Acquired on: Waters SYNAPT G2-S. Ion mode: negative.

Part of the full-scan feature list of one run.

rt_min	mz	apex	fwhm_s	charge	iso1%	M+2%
9.92	810.232	3.1e3	12	1	51	17
9.92	279.131	9.8e2	12	-	-	-
9.92	878.195	6.7e2	15	-	-	-
9.92	791.204	6.0e2	87	-	-	-
9.92	872.178	5.5e2	12	-	-	-
9.97	856.296	3.3e4	15	1	48	13
9.97	796.296	1.2e4	15	1	35	11
9.97	880.288	9.6e2	15	1	72	-
9.97	924.258	7.8e2	15	-	-	-
9.97	805.116	4.3e2	58	-	-	-
10.02	818.295	7.8e2	18	1	56	54
10.45	57.954	5.2e2	331	-	-	-
10.56	132.820	6.9e2	282	-	-	-
10.56	700.274	5.1e2	14	-	-	-
10.61	792.267	2.5e3	14	1	57	15
10.68	768.275	6.8e3	14	1	52	14
10.79	750.272	1.9e3	17	1	46	-
10.84	882.304	7.2e2	15	1	60	-
10.89	856.295	8.1e2	15	1	72	-
10.89	640.392	6.1e2	58	1	45	-
10.94	829.343	9.2e2	18	1	44	-
10.99	803.336	2.0e3	20	1	43	17
10.99	743.337	7.4e2	15	1	57	-
11.04	806.298	1.6e3	17	1	52	-
11.09	178.815	2.0e3	247	-	-	-
11.17	134.816	6.9e2	289	-	-	-
11.37	855.349	4.5e3	12	1	51	20
11.37	795.349	1.9e3	15	1	46	18
11.42	832.306	2.8e4	15	1	44	11
11.42	772.306	7.0e3	15	1	48	13
11.42	168.927	1.6e3	394	-	-	-
11.42	829.343	1.3e3	15	1	55	-
11.42	966.310	5.4e2	248	-	-	-
11.42	900.268	5.2e2	23	1	64	-
11.42	769.343	4.3e2	12	-	-	-
11.47	61.966	7.5e2	353	-	-	-
11.47	741.225	4.6e2	43	-	-	-
11.57	768.276	1.3e3	14	1	49	-
11.57	794.282	1.0e3	17	-	-	-
11.65	610.320	3.7e3	17	1	47	-
11.65	600.295	1.8e3	17	1	52	-
11.80	180.812	1.0e3	250	-	-	-
11.85	858.312	1.2e3	12	1	57	-
11.90	146.908	2.3e3	513	-	-	-
12.23	744.285	5.3e3	17	1	49	14
12.38	247.719	6.1e2	245	-	-	-
13.40	339.077	2.6e4	286	1	18	5
13.40	325.066	2.1e4	363	1	19	5
13.40	311.055	6.4e3	443	1	20	-
13.40	1185.305	1.0e3	12	1	61	-
13.40	395.116	4.2e2	52	-	-	-
13.50	355.029	2.6e3	66	-	-	-
13.50	393.028	9.5e2	533	1	28	-
13.50	407.039	9.3e2	463	1	34	-
13.50	353.086	9.1e2	50	1	26	-
13.50	367.097	5.6e2	52	-	-	-
13.58	501.131	9.6e3	43	1	34	7
13.58	695.294	2.4e3	84	-	-	-
13.58	465.135	1.9e3	43	1	28	-
13.58	321.093	1.5e3	212	1	22	-
13.58	788.686	8.9e2	157	-	-	-
13.58	297.135	8.5e2	367	-	-	-
13.58	337.082	8.0e2	370	-	-	-
13.58	601.309	6.4e2	32	-	-	-
13.58	307.082	6.3e2	390	-	-	-
13.58	335.102	6.3e2	370	-	-	-
13.58	463.139	5.7e2	26	-	-	-
13.58	381.092	5.3e2	387	-	-	-
13.58	421.073	5.1e2	78	-	-	-
13.58	473.135	4.7e2	41	-	-	-
13.63	857.364	2.3e4	11	1	51	-
13.63	831.357	6.1e3	9	1	51	-
13.63	235.015	2.5e3	46	-	-	-
13.63	297.045	1.5e3	331	1	19	-
13.63	221.004	1.5e3	43	1	16	-
13.63	515.143	1.2e3	38	1	44	-
13.63	473.111	1.1e3	162	1	36	-
13.63	491.164	9.8e2	35	-	-	-
13.63	477.152	8.4e2	23	-	-	-
13.63	505.152	8.0e2	61	-	-	-
13.63	491.179	8.0e2	58	-	-	-
13.63	381.106	7.0e2	55	-	-	-
13.63	253.125	6.6e2	353	-	-	-
13.63	1064.264	6.3e2	215	-	-	-
13.63	291.055	6.0e2	49	-	-	-
13.63	519.184	5.9e2	35	1	44	-
13.63	641.392	5.2e2	20	-	-	-
13.63	353.012	4.3e2	245	-	-	-
13.63	367.151	4.3e2	75	-	-	-
13.68	265.051	8.3e3	399	1	15	-
13.68	281.146	1.8e3	43	1	25	-
13.68	356.032	9.9e2	134	1	29	-
13.68	299.150	9.5e2	125	-	-	-
13.68	658.160	8.0e2	49	1	62	33
13.68	505.172	7.2e2	23	1	48	-
13.68	791.203	6.9e2	26	1	62	-
13.68	453.230	5.0e2	64	-	-	-
13.68	821.332	4.9e2	63	-	-	-
13.68	623.347	4.8e2	15	-	-	-
13.68	292.841	4.7e2	229	-	-	-
